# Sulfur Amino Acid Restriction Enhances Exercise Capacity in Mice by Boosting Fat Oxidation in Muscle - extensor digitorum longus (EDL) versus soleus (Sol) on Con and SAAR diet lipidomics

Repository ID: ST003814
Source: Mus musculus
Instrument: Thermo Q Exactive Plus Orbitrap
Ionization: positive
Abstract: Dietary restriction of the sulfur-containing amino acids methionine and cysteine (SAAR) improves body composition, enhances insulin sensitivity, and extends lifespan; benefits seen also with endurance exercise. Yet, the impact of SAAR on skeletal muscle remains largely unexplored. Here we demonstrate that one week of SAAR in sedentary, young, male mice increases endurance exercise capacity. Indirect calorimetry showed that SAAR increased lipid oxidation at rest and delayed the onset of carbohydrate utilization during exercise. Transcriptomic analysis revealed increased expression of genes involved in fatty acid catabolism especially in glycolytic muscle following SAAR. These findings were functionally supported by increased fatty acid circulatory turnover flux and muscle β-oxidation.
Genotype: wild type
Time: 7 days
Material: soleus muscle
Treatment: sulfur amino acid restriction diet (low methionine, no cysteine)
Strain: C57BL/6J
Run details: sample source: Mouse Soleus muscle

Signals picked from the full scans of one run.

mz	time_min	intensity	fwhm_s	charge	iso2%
698.629	16.98	1.6e6	10	1	-
264.268	16.98	9.2e5	11	-	-
721.717	16.98	9.1e5	10	1	-
826.713	16.98	7.4e5	22	-	-
656.583	16.98	4.7e5	6	-	-
712.645	16.98	4.0e5	7	-	-
633.506	16.98	3.7e5	7	-	-
674.625	16.98	3.3e5	7	-	-
548.503	17.01	2.5e6	10	1	-
900.728	17.01	2.3e6	15	1	-
858.693	17.01	9.8e5	10	1	-
747.733	17.01	8.2e5	8	1	-
355.284	17.01	4.3e5	15	-	-
475.414	17.01	3.6e5	7	-	-
774.660	17.03	2.4e6	10	1	17
786.659	17.03	1.6e6	8	1	-
581.550	17.03	1.2e6	10	1	-
535.544	17.03	1.1e6	22	1	-
732.613	17.03	8.3e5	10	1	-
552.571	17.03	8.0e5	20	1	-
788.676	17.03	7.3e5	8	1	-
709.536	17.03	7.2e5	10	1	-
563.539	17.03	4.3e5	10	-	-
804.668	17.03	3.8e5	14	1	-
946.769	17.05	3.1e6	21	1	-
937.752	17.05	3.7e5	38	-	-
905.762	17.08	1.8e6	27	-	-
605.550	17.08	1.1e6	10	1	-
339.289	17.08	6.7e5	13	-	-
645.543	17.08	6.6e5	8	1	-
763.468	17.08	4.8e5	11	1	-
623.561	17.08	3.7e5	10	-	-
682.597	17.10	3.1e6	7	-	-
792.670	17.10	2.5e6	13	1	-
980.277	17.10	2.3e6	10	1	75
843.730	17.10	1.3e6	11	1	-
614.493	17.10	5.3e5	8	1	-
710.628	17.12	3.2e6	10	1	10
738.661	17.12	2.6e6	8	1	13
659.521	17.12	2.6e6	10	1	10
381.299	17.12	1.7e6	13	1	-
383.315	17.12	1.2e6	10	1	-
690.602	17.12	1.1e6	10	1	-
726.624	17.12	7.9e5	10	1	-
695.592	17.12	7.6e5	10	1	-
696.613	17.12	6.4e5	10	1	-
846.291	17.12	5.9e5	8	1	-
856.723	17.12	5.9e5	8	1	-
719.592	17.12	5.8e5	8	1	-
501.430	17.15	2.1e6	8	1	-
549.487	17.15	1.7e6	10	1	-
549.560	17.15	1.0e6	17	1	-
566.586	17.15	8.4e5	22	1	-
881.683	17.15	6.1e5	15	1	-
668.654	17.15	5.0e5	11	1	-
624.628	17.15	4.6e5	11	-	-
670.575	17.15	3.9e5	8	-	-
666.602	17.17	2.6e6	13	1	-
445.367	17.17	3.3e5	8	-	-
926.743	17.19	2.7e6	15	1	-
896.754	17.19	1.3e6	18	1	17
846.694	17.19	1.1e6	10	1	-
655.483	17.19	9.9e5	10	1	-
702.648	17.19	6.0e5	11	-	-
730.597	17.22	2.6e6	20	1	13
586.461	17.22	8.5e5	10	1	-
600.477	17.24	1.1e6	22	1	-
409.330	17.24	8.3e5	13	1	-
723.732	17.24	8.1e5	10	1	-
835.505	17.24	7.8e5	10	1	-
758.382	17.24	6.4e5	11	-	-
658.610	17.24	6.2e5	8	1	-
756.424	17.24	5.1e5	8	-	-
592.509	17.24	4.2e5	18	-	-
547.345	17.24	4.1e5	7	-	-
818.685	17.24	4.0e5	18	1	-
747.468	17.24	3.9e5	7	-	-
963.768	17.24	3.8e5	28	-	-
264.268	17.24	3.7e5	8	-	-
995.910	17.24	3.3e5	11	-	-
718.597	17.29	2.5e6	13	1	13
642.566	17.29	1.0e6	13	1	-
924.776	17.29	6.6e5	20	-	-
662.644	17.29	4.9e5	10	-	-
681.146	17.29	3.8e5	7	-	-
685.536	17.31	3.1e6	11	1	11
536.576	17.31	2.6e6	8	1	-
745.608	17.31	8.6e5	13	1	-
754.596	17.31	7.6e5	11	1	-
722.628	17.31	7.1e5	13	1	-
738.650	17.31	4.2e5	8	-	-
894.691	17.31	4.0e5	8	1	-
837.614	17.33	2.3e6	8	1	-
407.315	17.33	1.4e6	13	1	-
575.503	17.33	1.3e6	13	1	-
938.735	17.33	1.1e6	10	1	-
721.607	17.33	1.0e6	10	1	-
752.639	17.33	1.0e6	13	1	-
907.699	17.33	8.0e5	17	1	-
623.680	17.33	6.5e5	10	1	-
571.354	17.33	6.0e5	8	-	-
818.831	17.33	4.8e5	11	1	-
680.013	17.33	3.8e5	11	-	-
808.665	17.33	3.2e5	10	-	-
923.773	17.36	2.0e6	20	-	-
924.719	17.36	1.7e6	8	1	-
854.641	17.36	7.4e5	8	1	-
806.686	17.36	5.6e5	39	-	-
910.703	17.36	4.0e5	7	-	-
551.539	17.36	3.4e5	22	-	-
984.822	17.38	4.6e5	25	-	-
888.909	17.38	3.2e5	10	-	-
718.741	17.38	3.2e5	8	-	-
830.662	17.40	1.4e6	11	1	-
939.766	17.40	3.8e5	20	-	-
257.226	17.40	3.4e5	15	-	-
810.717	17.43	1.8e6	13	1	-
711.551	17.43	1.5e6	10	1	-
778.654	17.43	8.5e5	10	1	-
890.743	17.43	6.5e5	15	1	-
747.624	17.43	6.5e5	8	-	-
565.602	17.43	6.5e5	7	-	-
748.644	17.43	5.3e5	8	1	-
598.540	17.43	3.4e5	10	-	-
734.628	17.45	2.9e6	8	1	-
574.461	17.45	1.2e6	28	1	-
490.461	17.45	9.4e5	8	1	-
860.676	17.45	6.5e5	18	-	-
771.623	17.45	6.0e5	8	1	-
957.793	17.45	5.5e5	17	-	-
601.518	17.45	5.3e5	10	-	-
512.300	17.45	5.2e5	193	-	-
638.644	17.45	5.2e5	13	-	-
568.566	17.45	4.5e5	21	-	-
972.822	17.45	4.2e5	17	1	-
938.764	17.45	3.9e5	15	-	-
964.779	17.45	3.8e5	18	1	-
546.284	17.45	3.2e5	109	-	-
845.723	17.45	3.2e5	17	-	-
832.700	17.47	9.8e5	26	1	-
933.714	17.47	9.7e5	13	1	-
748.789	17.47	8.4e5	11	1	-
429.372	17.47	8.0e5	145	1	-
608.633	17.47	7.9e5	13	1	-
921.311	17.47	7.1e5	7	-	-
920.310	17.47	5.6e5	8	-	-
882.717	17.47	3.9e5	22	-	-
818.867	17.47	3.8e5	7	-	-
960.821	17.50	1.3e6	17	1	-
934.799	17.50	8.4e5	24	-	-
948.821	17.50	8.3e5	11	1	-
881.759	17.50	8.0e5	28	-	-
670.540	17.50	4.8e5	8	-	-
501.429	17.50	4.5e5	10	-	-
906.810	17.50	4.4e5	28	1	-
810.600	17.50	3.6e5	77	-	-
883.698	17.52	1.0e6	13	1	-
591.496	17.52	7.0e5	29	-	-
828.714	17.52	6.1e5	18	-	-
264.268	17.52	4.8e5	8	-	-
861.679	17.52	3.9e5	17	-	-
737.748	17.54	2.1e6	8	1	-
751.764	17.54	1.1e6	8	-	-
672.626	17.54	8.7e5	10	1	-
916.759	17.54	6.7e5	15	1	-
723.732	17.54	5.1e5	7	-	-
898.726	17.54	4.7e5	22	1	-
786.638	17.54	4.6e5	18	1	-
844.708	17.54	3.2e5	8	-	-
623.367	17.57	3.0e6	10	1	-
802.690	17.57	1.4e6	11	1	-
683.656	17.57	1.1e6	110	-	-
737.482	17.57	9.6e5	7	-	-
774.733	17.57	8.9e5	176	-	-
511.242	17.57	7.1e5	8	-	-
816.704	17.57	6.0e5	8	-	-
399.117	17.57	5.6e5	7	-	-
809.705	17.57	5.5e5	38	-	-
841.690	17.57	5.2e5	18	-	-
567.305	17.57	4.4e5	8	-	-
768.514	17.57	4.4e5	7	-	-
701.412	17.57	4.3e5	7	-	-
794.685	17.57	4.0e5	17	-	-
761.483	17.57	3.8e5	7	-	-
583.565	17.57	3.8e5	7	-	-
912.764	17.59	3.2e6	20	1	-
607.565	17.59	2.7e6	10	1	-
590.493	17.59	1.5e6	27	-	-
682.429	17.59	1.4e6	8	-	-
827.711	17.59	9.8e5	17	-	-
580.602	17.59	8.4e5	25	1	-
814.690	17.59	7.7e5	10	-	-
850.712	17.59	7.1e5	22	-	-
343.054	17.59	7.0e5	7	-	-
341.304	17.59	6.2e5	11	-	-
738.503	17.59	6.0e5	8	1	-
698.628	17.59	4.3e5	7	-	-
760.645	17.59	4.3e5	7	-	-
647.558	17.59	3.8e5	7	-	-
928.794	17.59	3.7e5	21	-	-
